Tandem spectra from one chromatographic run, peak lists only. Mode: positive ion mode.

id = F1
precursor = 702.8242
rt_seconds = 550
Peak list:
158.962 (rel. int. 7)
197.975 (rel. int. 7)
226.951 (rel. int. 100)
227.955 (rel. int. 12)
228.961 (rel. int. 11)
265.959 (rel. int. 7)
286.921 (rel. int. 6)
294.941 (rel. int. 16)
360.310 (rel. int. 10)
362.928 (rel. int. 22)
393.299 (rel. int. 8)
430.912 (rel. int. 7)
493.300 (rel. int. 6)
634.301 (rel. int. 7)

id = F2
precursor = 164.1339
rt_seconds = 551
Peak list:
94.062 (rel. int. 12)
103.054 (rel. int. 15)
120.081 (rel. int. 29)
122.100 (rel. int. 17)
134.096 (rel. int. 60)
135.105 (rel. int. 100)
136.105 (rel. int. 26)
147.099 (rel. int. 11)
148.114 (rel. int. 18)
149.118 (rel. int. 28)
150.124 (rel. int. 16)
162.133 (rel. int. 17)

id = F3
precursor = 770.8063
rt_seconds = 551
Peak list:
226.955 (rel. int. 35)
294.942 (rel. int. 13)
360.325 (rel. int. 13)
362.924 (rel. int. 46)
416.863 (rel. int. 16)
430.916 (rel. int. 100)
431.900 (rel. int. 13)
432.912 (rel. int. 14)
481.036 (rel. int. 11)
498.899 (rel. int. 39)
567.861 (rel. int. 11)
634.827 (rel. int. 13)
634.893 (rel. int. 11)
702.853 (rel. int. 13)

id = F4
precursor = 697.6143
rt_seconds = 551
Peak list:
182.128 (rel. int. 14)
200.955 (rel. int. 16)
207.099 (rel. int. 15)
226.949 (rel. int. 33)
325.158 (rel. int. 29)
336.965 (rel. int. 14)
360.320 (rel. int. 100)
362.332 (rel. int. 20)
397.202 (rel. int. 14)
472.930 (rel. int. 19)
488.872 (rel. int. 15)
583.466 (rel. int. 15)
624.863 (rel. int. 16)
694.473 (rel. int. 14)

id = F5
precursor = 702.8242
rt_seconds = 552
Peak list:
87.902 (rel. int. 10)
226.953 (rel. int. 100)
227.957 (rel. int. 8)
228.956 (rel. int. 8)
294.946 (rel. int. 15)
311.140 (rel. int. 10)
362.926 (rel. int. 16)
363.925 (rel. int. 11)
377.162 (rel. int. 8)
393.301 (rel. int. 19)
430.908 (rel. int. 10)
438.502 (rel. int. 8)
515.883 (rel. int. 10)
638.257 (rel. int. 8)

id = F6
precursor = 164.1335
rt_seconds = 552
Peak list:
103.052 (rel. int. 21)
107.088 (rel. int. 19)
117.062 (rel. int. 19)
120.082 (rel. int. 27)
133.092 (rel. int. 20)
134.096 (rel. int. 100)
135.103 (rel. int. 62)
145.093 (rel. int. 18)
148.110 (rel. int. 36)
149.117 (rel. int. 41)

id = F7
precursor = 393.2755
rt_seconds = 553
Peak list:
131.075 (rel. int. 13)
149.022 (rel. int. 100)
149.063 (rel. int. 10)
150.025 (rel. int. 12)
158.960 (rel. int. 6)
167.042 (rel. int. 15)
168.036 (rel. int. 9)
176.145 (rel. int. 10)
186.994 (rel. int. 13)
227.959 (rel. int. 8)
281.173 (rel. int. 33)
282.186 (rel. int. 8)
375.177 (rel. int. 13)
391.172 (rel. int. 11)

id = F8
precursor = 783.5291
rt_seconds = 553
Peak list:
123.940 (rel. int. 4)
226.949 (rel. int. 6)
242.933 (rel. int. 5)
243.939 (rel. int. 5)
265.958 (rel. int. 4)
310.927 (rel. int. 4)
362.933 (rel. int. 4)
393.295 (rel. int. 100)
394.299 (rel. int. 24)
395.305 (rel. int. 4)
410.270 (rel. int. 5)
413.265 (rel. int. 58)
414.271 (rel. int. 11)
415.276 (rel. int. 7)

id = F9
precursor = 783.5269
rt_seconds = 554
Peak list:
129.988 (rel. int. 17)
226.949 (rel. int. 31)
308.890 (rel. int. 16)
310.919 (rel. int. 18)
349.181 (rel. int. 15)
391.282 (rel. int. 20)
393.301 (rel. int. 100)
394.296 (rel. int. 32)
413.266 (rel. int. 90)
446.909 (rel. int. 15)
511.893 (rel. int. 16)
514.880 (rel. int. 17)
646.574 (rel. int. 17)
780.454 (rel. int. 17)

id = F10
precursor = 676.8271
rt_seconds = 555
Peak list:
158.965 (rel. int. 31)
200.953 (rel. int. 49)
226.952 (rel. int. 32)
336.931 (rel. int. 52)
404.915 (rel. int. 100)
405.926 (rel. int. 19)
448.897 (rel. int. 18)
469.922 (rel. int. 17)
472.901 (rel. int. 32)
498.908 (rel. int. 23)
540.901 (rel. int. 24)
541.886 (rel. int. 17)
542.915 (rel. int. 17)
608.872 (rel. int. 22)

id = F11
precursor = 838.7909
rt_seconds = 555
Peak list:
158.960 (rel. int. 17)
226.952 (rel. int. 24)
294.938 (rel. int. 25)
319.113 (rel. int. 16)
362.925 (rel. int. 66)
364.935 (rel. int. 24)
369.188 (rel. int. 18)
430.910 (rel. int. 100)
498.905 (rel. int. 32)
500.907 (rel. int. 19)
607.022 (rel. int. 15)
634.871 (rel. int. 17)
663.438 (rel. int. 15)
770.848 (rel. int. 18)

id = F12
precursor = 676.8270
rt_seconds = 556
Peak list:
158.964 (rel. int. 25)
200.952 (rel. int. 100)
226.950 (rel. int. 40)
242.921 (rel. int. 12)
336.925 (rel. int. 44)
378.914 (rel. int. 16)
404.920 (rel. int. 20)
408.120 (rel. int. 13)
430.923 (rel. int. 14)
446.893 (rel. int. 19)
521.376 (rel. int. 13)
610.234 (rel. int. 13)
620.443 (rel. int. 12)
621.308 (rel. int. 21)

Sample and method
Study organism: Scleractinia
Acquired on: maXis
Preparation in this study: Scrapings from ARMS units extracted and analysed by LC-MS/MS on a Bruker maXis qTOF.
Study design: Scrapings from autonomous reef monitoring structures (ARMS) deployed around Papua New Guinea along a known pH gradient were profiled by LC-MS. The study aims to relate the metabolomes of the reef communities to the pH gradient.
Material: ARMS unit scrapings
Setting: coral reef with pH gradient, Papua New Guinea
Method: maXis qTOF LC-MS
Title: Papua New Guinea pH gradient ARMS
Accession: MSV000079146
